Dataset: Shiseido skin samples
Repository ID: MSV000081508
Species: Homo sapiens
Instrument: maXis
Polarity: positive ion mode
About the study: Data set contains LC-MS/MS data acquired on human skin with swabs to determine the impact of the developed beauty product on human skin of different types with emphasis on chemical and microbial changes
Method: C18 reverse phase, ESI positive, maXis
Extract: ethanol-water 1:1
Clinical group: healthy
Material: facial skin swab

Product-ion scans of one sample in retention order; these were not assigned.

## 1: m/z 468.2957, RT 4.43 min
tall, above 30% of base peak: [103.0753, 133.0860, 147.1014, 177.1106, 117.0918]
medium, 5-30%: [191.1318, 235.1564, 466.3361, 333.1830, 184.1169, 107.0725, 297.1897, 89.0599, 406.9319, 129.0902, 253.1508, 87.0793, 143.1106, 148.1016, 247.0856, 199.0940, 276.8559, 295.8684, 419.2252, 430.5231, 285.1675, 376.1161, 268.1882, 465.9326, 287.1122]

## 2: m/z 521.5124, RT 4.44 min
tall, above 30% of base peak: [507.5021, 508.0028, 498.4892, 519.3306, 250.9078, 235.1518, 258.1804]
medium, 5-30%: [379.2437, 460.5193, 156.0862, 95.0128, 284.1458, 488.3585, 201.1599, 312.9706, 231.9262, 300.1597, 394.8526, 414.8289, 134.0903, 166.0274, 407.0334, 229.9115, 333.8751, 494.4200, 349.9099, 120.0812, 334.9615, 225.8916, 508.4905, 489.2899, 226.1379, 488.7346, 368.4434, 355.8923, 177.1087]

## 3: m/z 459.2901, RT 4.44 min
tall, above 30% of base peak: [103.0759, 133.0868, 117.0903, 177.1089]
medium, 5-30%: [457.5127, 428.9793, 219.1685, 329.1813, 107.0742, 216.0277, 254.8768, 173.0935, 175.1184, 147.1011, 384.8248, 87.0469, 448.6586, 162.1098, 238.1484, 325.1331, 221.1377, 133.0655, 131.0545, 176.1023, 339.8805, 305.1031, 324.3477, 346.1859, 89.0579, 237.1726, 276.0141]

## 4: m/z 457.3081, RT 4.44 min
tall, above 30% of base peak: [103.0751, 177.1104, 117.0909, 133.0852, 147.1021]
medium, 5-30%: [279.1784, 191.1279, 350.8773, 283.1720, 95.0261, 235.1557, 177.1340, 221.1852, 314.8934, 455.2319, 161.1155, 222.9177, 331.2048, 180.0752, 369.3797, 235.0957, 203.7740, 405.9327, 242.1268, 194.1412, 90.0625, 409.0623, 415.7289, 228.1492, 333.2082, 438.8270, 414.2229, 178.1142, 288.1974, 301.2027, 420.2345]

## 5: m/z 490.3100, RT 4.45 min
tall, above 30% of base peak: [103.0746, 133.0856, 177.1135, 117.0918]
medium, 5-30%: [253.1691, 161.1179, 191.1279, 235.1534, 389.2119, 137.0620, 206.1351, 254.1398, 246.1280, 221.1366, 363.1917, 333.6560, 468.3469, 330.6919, 249.8088, 277.1524, 343.7510]

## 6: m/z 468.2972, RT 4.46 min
tall, above 30% of base peak: [103.0759, 177.1160, 363.2031]
medium, 5-30%: [89.0611, 133.0838, 222.1371, 412.1899, 161.1192, 147.1009, 399.3495, 417.1347, 173.1087, 105.0733, 180.1073, 227.1242, 451.1297, 250.9747, 175.0929, 430.1299, 450.2765, 107.0908, 237.1413, 189.0439, 192.1329, 209.1449, 465.2894, 430.8545, 131.1102, 273.2821, 253.1721, 143.0870, 202.1276, 447.8650, 199.0963, 244.1700]

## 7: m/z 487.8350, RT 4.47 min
tall, above 30% of base peak: [103.0754, 117.0907]
medium, 5-30%: [191.1255, 147.1021, 485.2437, 263.1954, 243.1189, 221.1374, 217.1286, 133.0860, 211.0945, 425.6964, 177.1132, 253.1608, 324.2160, 196.0842, 347.1436, 486.2869, 265.1779, 89.0637, 432.8167, 279.1857, 162.0715, 246.1554, 309.1244, 340.2330, 396.1509, 180.1025, 333.1812, 329.8930, 289.1442]

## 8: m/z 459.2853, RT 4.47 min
tall, above 30% of base peak: [103.0762, 328.9163, 435.3521, 117.0874, 102.0699, 457.2905, 131.1077, 371.8728, 391.1620, 278.1121, 361.0152, 437.9123, 408.8789, 217.1404, 245.1388, 449.3123, 304.3316, 309.9362, 457.2524]
medium, 5-30%: [349.1699, 156.0722, 253.1541, 392.8784, 424.2054, 271.8777, 293.1360, 232.8539, 288.1691, 147.0994, 219.1602, 402.0829, 177.0994, 266.2105, 314.8091, 305.2036, 275.1436]

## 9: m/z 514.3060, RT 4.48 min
tall, above 30% of base peak: [514.3056]
medium, 5-30%: [103.0741, 117.0912, 133.0860, 512.3301, 511.7982, 177.1127, 147.1000, 161.1185, 131.0681, 511.2959, 205.1419, 209.1285, 385.7930, 148.1140, 221.1395, 195.1164, 292.9041, 213.1319, 210.1124, 217.1178, 236.1558]
short, below 5%: [149.1034, 238.1658, 435.2691, 489.8110, 131.1405, 500.3183, 177.1564, 89.0598, 225.1351, 475.9541, 319.1675, 329.2055, 169.1126]

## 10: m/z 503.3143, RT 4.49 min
tall, above 30% of base peak: [117.0920, 103.0766, 133.0870]
medium, 5-30%: [89.0621, 177.1099, 147.1044, 191.1295, 131.1074, 148.0614, 271.1165, 390.8469, 451.5007, 485.2673, 233.0784, 461.2519, 484.9840, 131.0668, 364.7118, 157.1046, 171.0841, 185.0821, 225.0760, 473.7598, 90.0819, 102.8757, 311.8710, 423.4722, 253.1574, 341.2096, 426.8401, 501.2913, 357.1781, 172.9583, 496.3329, 394.2196, 161.1177]

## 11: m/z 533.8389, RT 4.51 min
tall, above 30% of base peak: [533.8340, 133.0853, 103.0750, 161.1179, 239.1405, 89.0620, 117.0927, 326.8663, 102.0713, 477.2794, 148.1068, 228.1609, 334.2033, 133.1093, 136.1100, 202.1272, 303.1900, 490.2692, 514.0059, 341.2409, 162.1042, 310.2253, 451.9904, 315.1843, 527.3007]
medium, 5-30%: [397.2459, 147.1025, 317.7114, 421.2111, 268.9149, 375.3036, 498.4918, 253.1680]

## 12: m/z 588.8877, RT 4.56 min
tall, above 30% of base peak: [117.0910, 587.3487, 221.1362, 147.0973, 103.0768, 499.0101, 560.1648, 293.8405, 133.0895, 536.7823]
medium, 5-30%: [503.3090, 178.1171, 87.0431, 537.3203, 350.1166, 586.3627, 422.7363, 460.2557, 552.1171, 565.7701, 205.1372, 211.1284, 187.1145, 430.0681, 554.3375, 431.2500, 508.8425, 83.0507, 166.0899, 490.8275, 496.7674, 513.7067, 532.9992, 241.1353, 175.1366, 585.8205]

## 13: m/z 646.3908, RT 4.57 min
tall, above 30% of base peak: [103.0764, 177.1135, 117.0903, 644.3989, 147.1031, 643.9071, 133.0859, 644.0140, 161.1172, 365.2047]
medium, 5-30%: [323.1514, 561.2091, 523.3024, 162.1091, 264.8492, 122.1077, 187.0726, 103.0540, 131.0745, 221.1402, 260.1570, 614.5352, 642.3080, 134.0932, 202.1231, 254.1061, 274.3444, 89.0602, 239.1506, 260.1169, 369.8187, 349.1551, 212.0720, 535.3149, 127.0750, 191.1297]

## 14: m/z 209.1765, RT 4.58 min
tall, above 30% of base peak: [114.1045, 149.0573, 190.1126, 157.9465, 179.0416, 205.1609, 165.1156, 193.0511, 142.0858, 184.9626, 163.9813, 100.0759, 127.1139, 85.0998, 110.0962]
medium, 5-30%: [187.1078, 191.0754]

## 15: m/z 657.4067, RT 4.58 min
tall, above 30% of base peak: [103.0761, 133.0874, 117.0901, 147.1031, 87.0445, 138.1566, 551.7099]
medium, 5-30%: [259.1339, 566.8120, 525.7874, 613.7016, 101.0599, 356.2193, 649.3813, 522.0960, 189.1160, 256.1509, 235.1551, 251.1570, 469.2797, 495.9683, 225.0863, 531.7468, 567.8534, 407.2216, 409.4055, 192.1359, 590.5618, 296.1607, 410.8252, 579.2930, 500.2058, 369.8797, 634.5029, 175.0993, 622.2111]

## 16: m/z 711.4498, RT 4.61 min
tall, above 30% of base peak: [711.4486]
medium, 5-30%: [103.0770, 709.9380, 117.0971, 709.4156, 89.0619, 341.2118, 562.3168, 538.2603, 133.0898, 708.7959, 585.0027, 210.1445, 273.1362, 236.1287, 343.2089, 361.1623, 87.0842]
short, below 5%: [473.2662, 647.8535, 521.3015, 395.0898, 313.1325, 318.9927, 596.9308, 190.1288, 469.3105, 273.8457, 137.0942, 363.1769, 398.2347, 411.2692, 368.1893, 157.0892, 161.1404, 365.1901]

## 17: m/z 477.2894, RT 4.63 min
tall, above 30% of base peak: [477.2881]
medium, 5-30%: [103.0756, 117.0898, 475.3058, 474.7723, 147.1019, 133.0871, 161.1130, 231.1414, 191.1304, 205.1412, 474.2814]
short, below 5%: [199.0963, 450.8174, 475.6833, 364.9636, 349.9003, 216.1287, 441.1823, 177.1182, 464.7895, 248.9506, 81.0275, 180.1005, 143.0898, 457.7387, 218.9394]

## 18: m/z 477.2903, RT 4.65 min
tall, above 30% of base peak: [477.2868]
medium, 5-30%: [103.0751, 147.1010, 475.3080, 117.0890, 474.7993, 474.7717, 89.0613, 352.8677, 453.0840, 304.1949, 107.0854, 307.1322, 87.0831, 458.1320]
short, below 5%: [209.1282, 149.1174, 367.2508, 474.2604, 196.1166, 178.1172, 272.8370, 388.8240, 460.3490, 356.3575, 179.1263]

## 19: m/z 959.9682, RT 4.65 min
tall, above 30% of base peak: [959.9600, 923.9152, 888.2936, 624.0233]
medium, 5-30%: [610.6400, 942.0403, 300.0767, 755.2731, 844.4265, 427.2562, 600.3135, 890.5035, 364.1321, 957.9734, 648.3444, 943.6175, 245.0640, 311.1885, 313.1121, 777.7339, 644.7733, 767.4171, 870.2160, 632.7016, 772.4698, 571.3259, 699.8630, 552.2290, 373.1301, 951.4587, 768.8265, 810.3877, 411.0518, 494.7328, 775.4493, 856.4812]

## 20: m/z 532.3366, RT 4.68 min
tall, above 30% of base peak: [103.0752, 117.0910, 147.1053]
medium, 5-30%: [191.1317, 161.1220, 177.1155, 118.0933, 172.1123, 447.2712, 325.2248, 530.7811, 133.0856, 508.0044, 249.1628, 530.2883, 205.1419, 145.1176, 89.0660, 513.3209, 245.1252, 480.9862, 246.1495, 131.1020, 325.0676, 416.2952, 507.4967, 181.1126, 326.8900, 161.1412, 323.3925, 148.1145, 393.8115, 231.1448, 520.0424, 372.8792, 530.2599]

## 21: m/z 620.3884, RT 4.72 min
tall, above 30% of base peak: [103.0756, 147.1013, 117.0903, 177.1115]
medium, 5-30%: [133.0862, 261.1534, 618.3342, 103.0932, 148.1073, 89.0593, 618.8412, 341.2097, 205.1404, 175.1331, 161.1156, 200.1413, 101.0582, 173.1162, 448.2577, 517.3483, 245.1354, 131.1108, 104.0803, 127.0911, 253.1688, 399.3844, 521.2820, 268.1573, 195.1033, 209.1276, 581.5366, 187.1264, 134.0900, 319.1776, 595.2571]

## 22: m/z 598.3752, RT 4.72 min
tall, above 30% of base peak: [103.0747, 147.0992, 89.0664, 161.1181, 133.0842, 117.0888, 596.8257, 132.1070]
medium, 5-30%: [177.1131, 168.1062, 253.1650, 470.2522, 145.0853, 195.1121, 423.3189, 282.1714, 265.1653, 215.1275, 359.2180, 270.1683, 595.3590, 251.1872, 423.2676, 344.8778, 577.0519, 207.0557, 260.1639, 165.0921, 291.9401, 132.0727, 173.1178, 441.2617, 583.2172, 309.2041, 575.8828, 565.8387]

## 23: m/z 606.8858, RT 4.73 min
tall, above 30% of base peak: [606.8828, 147.1036, 103.0759, 131.1063, 133.0941]
medium, 5-30%: [87.0821, 117.0860, 219.1266, 253.1598, 177.1123, 593.1077, 605.3564, 604.3606, 327.1842, 479.1513, 257.1265, 570.4660, 595.4219, 87.0445, 317.2174, 131.0874, 350.9079, 301.1659, 193.1226, 240.0214, 403.2256, 129.0911, 299.0735, 321.2340, 179.1416, 475.1357, 594.2145, 604.9224, 178.1103, 221.1372, 604.4257]

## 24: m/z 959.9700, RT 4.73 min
tall, above 30% of base peak: [959.9565]
medium, 5-30%: [644.2914, 268.1209, 646.6863, 453.9584, 473.2346, 288.1710, 677.1807, 957.9742, 832.3116, 907.7246, 362.9648, 477.2455, 534.1911, 849.6705, 957.8039, 879.4775, 596.8384, 647.7823, 379.9735, 723.2198, 463.1092, 386.4736, 210.1470, 833.7010, 651.2137, 424.0846, 832.8167, 821.7750, 486.8401, 646.3143, 869.3712, 950.0063, 335.9024, 887.9893, 771.1907]

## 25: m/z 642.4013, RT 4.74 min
tall, above 30% of base peak: [103.0782, 161.1189, 133.0873, 87.0446, 147.0992, 268.1543, 571.2814]
medium, 5-30%: [235.1520, 257.1334, 627.7333, 148.1054, 205.1432, 117.0907, 545.3640, 619.8621, 189.0925, 565.3163, 191.1278, 223.1493, 276.1120, 295.2140, 104.0851, 195.1213, 580.9745, 417.2365, 450.3180, 479.7969, 640.3784, 179.1299, 177.1160, 593.3467, 277.1086, 360.8396, 95.0514, 240.1674, 396.2180]

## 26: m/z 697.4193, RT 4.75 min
tall, above 30% of base peak: [697.4176]
medium, 5-30%: [695.4493, 147.1012, 103.0754, 117.0919, 133.0840, 161.1243, 694.9360, 694.4243, 311.2035, 221.1419, 589.1712, 452.3170, 175.0966, 205.1478, 658.0037, 388.8235, 104.0787, 222.9131, 315.8463, 446.7458, 448.0251, 506.8709, 469.1577, 340.8414, 634.7211, 298.2783, 528.7170, 538.1997, 521.3039, 695.5357, 253.2649, 421.2397, 215.0213, 567.3182]
short, below 5%: [561.3497]

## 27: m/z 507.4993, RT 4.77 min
tall, above 30% of base peak: [507.4979, 498.4927, 505.2841]
medium, 5-30%: [89.0564, 505.3527, 133.0852, 229.9273, 277.1046, 339.2346, 177.1122, 117.0882, 206.1327, 103.0754, 147.1051, 161.1161, 453.9429, 260.8688, 180.1056, 325.2722, 498.9907, 368.8756, 403.3471, 500.9918, 353.2131, 173.1367, 487.3406, 488.3079, 265.1449, 178.1161, 165.0995, 285.8705, 355.3420, 209.0886, 249.1705, 411.1056, 95.0104]

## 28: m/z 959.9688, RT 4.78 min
tall, above 30% of base peak: [959.9630]
medium, 5-30%: [745.7305, 838.3296, 398.4211, 853.5818, 676.3229, 821.9362, 236.0748, 311.1299, 330.1404, 766.7867, 653.3578, 125.0958, 358.1306, 740.6732, 736.9557, 758.6033, 922.9936, 623.4090, 478.0536, 939.5117, 287.1164, 626.3820, 786.8103, 385.1283, 138.0606, 639.9120, 944.5154, 816.6229, 957.9699, 603.0078, 922.0065, 957.5639, 371.1072, 723.0817, 901.9051]

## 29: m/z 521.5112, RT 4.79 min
tall, above 30% of base peak: [498.4948, 507.4963, 103.0765, 519.3353, 508.4970, 451.4787]
medium, 5-30%: [502.8240, 462.9702, 451.9978, 101.0568, 516.5084, 342.3654, 356.9969, 151.0868, 238.1124, 386.9944, 320.9314, 499.0115, 184.0741, 148.1057, 283.1705, 147.1065, 512.0148, 391.8277, 175.9321, 100.0437, 441.9966, 364.1280, 419.2374, 165.1275, 89.0598, 291.1942, 345.2511, 283.1466, 433.9619, 511.3434]

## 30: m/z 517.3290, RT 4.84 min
tall, above 30% of base peak: [103.0749, 117.0904]
medium, 5-30%: [147.1013, 161.1173, 177.1122, 507.5032, 133.0886, 515.7800, 209.1243, 417.2414, 498.4909, 173.1164, 372.1063, 191.1247, 262.9130, 445.2520, 187.1149, 148.1043, 231.1378, 414.2926, 325.2154, 216.1230, 249.1715, 349.0073, 95.0832, 342.2526, 374.0378, 87.0419, 139.0511, 104.0810, 121.0854, 320.8732, 175.1330, 514.2257]

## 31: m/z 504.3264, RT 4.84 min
tall, above 30% of base peak: [103.0759, 147.1011, 133.0868, 117.0915]
medium, 5-30%: [191.1274, 89.0587, 177.1115, 148.1060, 205.1483, 131.1043, 267.1851, 504.3297, 345.1885, 367.2382, 361.7507, 498.4833, 222.1436, 404.4890, 235.1538, 502.2914, 344.3769, 104.0774, 144.0909, 179.1290, 161.1175, 194.1207, 443.2953, 330.1898]

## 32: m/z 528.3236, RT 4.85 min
tall, above 30% of base peak: [528.3193]
medium, 5-30%: [103.0757, 117.0915, 147.1010, 526.3488, 133.0883, 525.8211, 525.3138]
short, below 5%: [525.8446, 260.1544, 213.1104, 129.0919, 89.0620, 161.1157, 479.2800, 284.1746, 177.1129, 243.1239, 290.0049, 300.9135, 260.1828, 462.2879, 217.0887, 193.1158, 389.2108]

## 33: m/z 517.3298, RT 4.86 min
tall, above 30% of base peak: [103.0750, 133.0871, 177.1126, 117.0910, 104.0781, 131.1088]
medium, 5-30%: [147.1021, 507.4998, 89.0608, 102.0694, 179.1326, 101.0589, 161.1131, 279.1790, 199.0957, 375.9206, 470.8889, 267.1828, 359.2093, 315.1771, 442.9598, 451.4990, 129.0543, 314.2070, 149.1079, 169.0844, 129.0914, 498.4888, 515.3206, 310.2242, 187.1102, 178.1126]

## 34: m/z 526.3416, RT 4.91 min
tall, above 30% of base peak: [117.0919, 103.0751, 161.1173, 177.1142, 133.0854]
medium, 5-30%: [131.0715, 131.1073, 165.1092, 147.1037, 496.2911, 500.2876, 191.1316, 87.0469, 216.1405, 419.8389, 260.1614, 249.1711, 377.2164, 509.2911, 135.0762, 175.0962, 351.4030, 323.2376, 403.2485, 415.4946, 117.1126, 277.1436, 474.3647, 490.5311, 228.1198]

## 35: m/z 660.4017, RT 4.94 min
tall, above 30% of base peak: [660.3944]
medium, 5-30%: [657.9143, 117.0926, 339.2410, 466.8549, 147.1023, 425.1341, 188.1070, 657.4161, 457.3890, 119.1002, 336.1764, 384.1268, 628.2665, 344.3694, 433.2488, 314.8544, 400.9175, 543.1851, 634.8268, 300.1957, 339.2973, 431.2008, 282.1991, 331.1765, 603.3876, 658.4061, 541.8644, 519.3740, 369.1891, 173.1341, 548.3348, 633.3812, 162.1229, 538.3026, 341.1877]

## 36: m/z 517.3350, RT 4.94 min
tall, above 30% of base peak: [507.5050, 103.0746, 177.1116, 498.4840, 147.0986, 133.0861, 89.0595]
medium, 5-30%: [515.1606, 499.0248, 205.1440, 467.9281, 515.2629, 132.0996, 171.1407, 295.6915, 508.0440, 413.8995, 191.1293, 282.1783, 388.8972, 285.2026, 497.3064, 199.0965, 118.0936, 403.2356, 431.8439, 221.1490, 230.9199, 508.5059, 131.0914, 175.0950, 306.8714, 395.4807, 398.2480, 184.0736, 224.1325]

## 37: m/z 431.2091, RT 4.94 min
tall, above 30% of base peak: [297.1345, 133.0644]
medium, 5-30%: [298.1335, 134.0708, 279.1267, 248.0865, 111.0403, 117.0937, 129.0574, 175.1205, 409.7260, 103.0760, 219.1756, 414.6753, 361.8889, 369.1273, 173.0932, 161.1226, 414.9888, 429.3014, 89.0627, 105.0691, 167.1057, 245.1229, 84.0306, 276.2121, 132.9705, 224.1322, 147.0896, 410.3155, 299.1370, 225.1116, 349.2319, 289.1299, 300.9874, 287.1164]

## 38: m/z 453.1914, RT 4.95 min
tall, above 30% of base peak: [453.1949]
medium, 5-30%: [145.1541, 109.0684, 195.0934, 179.0908, 420.3510, 129.1514, 435.3415, 397.8522, 451.2447, 431.2517, 403.8370, 451.0112, 227.1205, 117.0931, 445.6904, 289.1058, 175.1333, 397.1115, 229.1454, 290.8994, 225.1562, 183.1005, 421.9630, 213.1354, 363.0822, 233.0241, 412.8570, 121.0997, 363.3574, 321.0428, 435.9868, 177.1094, 315.1783, 376.2267, 405.2289]

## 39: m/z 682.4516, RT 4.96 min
tall, above 30% of base peak: [536.7895, 265.1665, 223.0859, 239.0990, 679.9543, 633.8043, 537.7556, 255.1036, 505.1341, 452.8023, 655.5925, 680.4515, 114.0926, 123.0843, 525.7563, 621.0033, 366.1823, 398.1776, 531.7717, 283.1527, 487.2929, 505.3311, 529.2968, 273.1554, 504.3012, 147.1037, 413.2087, 510.2025, 566.2798, 275.1524, 667.7307, 680.9037, 325.2180, 136.9878, 260.0864, 633.2790]

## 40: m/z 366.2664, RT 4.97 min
tall, above 30% of base peak: [366.2704, 348.2455]
medium, 5-30%: [170.0779, 349.2578, 313.1369, 234.8717, 156.0786, 208.0628, 193.9445, 133.0987, 229.1923, 280.1996, 333.0643, 123.1187, 139.0166, 173.1301, 107.0842, 161.1371, 287.1698, 309.2087, 233.0639, 319.1523, 290.2000, 320.8688, 364.2169, 225.1299, 253.1052, 341.2511, 175.1151, 272.8894, 349.1482, 210.1124, 268.7102, 303.1886, 249.1967, 347.3752]
